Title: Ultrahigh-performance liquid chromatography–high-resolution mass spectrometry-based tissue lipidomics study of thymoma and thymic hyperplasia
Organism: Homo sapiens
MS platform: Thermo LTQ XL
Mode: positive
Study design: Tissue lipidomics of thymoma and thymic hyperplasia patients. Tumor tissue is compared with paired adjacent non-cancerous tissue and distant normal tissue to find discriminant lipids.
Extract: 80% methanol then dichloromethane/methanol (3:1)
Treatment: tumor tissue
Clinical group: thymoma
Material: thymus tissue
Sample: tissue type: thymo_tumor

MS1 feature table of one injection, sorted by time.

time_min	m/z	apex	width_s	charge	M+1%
17.04	103.205	4.7e4	9	-	-
17.04	877.884	3.4e4	8	-	-
17.04	219.204	3.3e4	11	2	21
17.04	903.764	2.4e4	12	-	-
17.04	225.707	2.3e4	11	2	26
17.04	903.896	2.2e4	8	-	-
17.04	877.912	1.9e4	8	-	-
17.04	219.454	1.8e4	11	-	-
17.04	946.844	1.4e4	10	1	73
17.04	920.826	1.3e4	13	-	-
17.06	877.835	8.4e4	7	1	37
17.06	198.228	4.5e4	5	-	-
17.06	905.856	3.4e4	13	-	-
17.06	877.057	1.6e4	4	-	-
17.06	960.895	1.3e4	5	-	-
17.07	855.742	4.8e4	14	1	67
17.07	877.037	1.6e4	4	-	-
17.07	902.958	1.6e4	13	-	-
17.07	800.410	1.5e4	13	-	-
17.07	876.660	1.4e4	13	3	121
17.07	577.486	1.4e4	8	-	-
17.09	102.091	1.3e5	42	-	-
17.09	882.759	8.1e4	16	-	-
17.09	902.867	6.1e4	7	1	55
17.09	871.717	1.8e4	17	1	72
17.09	808.742	1.4e4	4	-	-
17.10	923.744	6.7e4	14	1	60
17.10	876.871	4.3e4	13	-	-
17.10	384.337	3.4e4	29	-	-
17.10	858.791	2.4e4	9	1	69
17.10	909.776	2.0e4	13	-	-
17.10	603.496	1.6e4	11	1	55
17.10	921.730	1.3e4	13	1	89
17.13	944.863	1.7e4	13	1	52
17.15	200.105	2.7e4	8	-	-
17.15	384.326	1.3e4	41	-	-
17.16	954.847	4.9e4	13	1	61
17.16	860.807	1.9e4	9	1	57
17.16	876.898	1.4e4	7	-	-
17.16	876.700	1.3e4	5	-	-
17.18	916.831	5.1e4	8	1	51
17.19	864.803	1.2e5	9	1	55
17.19	838.787	5.7e4	10	1	57
17.19	876.749	2.5e4	6	-	-
17.19	834.791	2.0e4	11	1	54
17.19	200.101	1.8e4	5	-	-
17.19	919.851	1.7e4	15	-	-
17.25	902.779	1.5e4	6	-	-
17.30	909.786	5.5e4	10	1	71
17.30	103.429	4.0e4	8	-	-
17.30	198.234	1.9e4	6	-	-
17.30	103.541	1.7e4	6	-	-
17.30	103.653	1.2e4	6	-	-
17.31	100.650	1.3e5	9	-	-
17.31	100.762	3.9e4	6	-	-
17.31	925.760	3.2e4	11	1	78
17.33	956.863	3.5e4	13	1	87
17.33	883.771	2.8e4	11	1	61
17.33	899.745	1.4e4	10	-	-
17.35	852.802	1.0e5	8	1	43
17.36	384.330	1.7e4	13	-	-
17.39	132.102	1.3e5	10	-	-
17.42	866.817	2.2e4	11	-	-
17.42	862.821	1.9e4	9	1	66
17.42	836.806	1.4e4	9	1	55
17.44	132.102	1.2e5	4	-	-
17.44	384.334	2.9e4	7	-	-
17.44	918.847	2.6e4	12	-	-
17.47	198.234	1.8e4	6	-	-
17.49	384.337	3.4e4	10	-	-
17.49	892.832	3.1e4	13	1	65
17.49	429.416	1.9e4	12	-	-
17.58	907.851	9.1e4	9	1	28
17.58	958.879	4.4e4	11	1	56
17.60	880.832	5.7e4	10	1	58
17.63	102.091	9.3e4	13	-	-
17.66	384.337	3.4e4	14	-	-
17.68	894.848	1.6e4	14	1	50
17.69	920.864	2.8e4	11	1	62
17.69	384.371	1.4e4	9	1	31
17.74	138.055	1.1e5	57	-	-
17.76	429.415	1.6e4	8	-	-
17.76	946.878	1.4e4	14	-	-
17.81	934.879	4.2e4	12	-	-
17.81	961.897	3.0e4	10	-	-
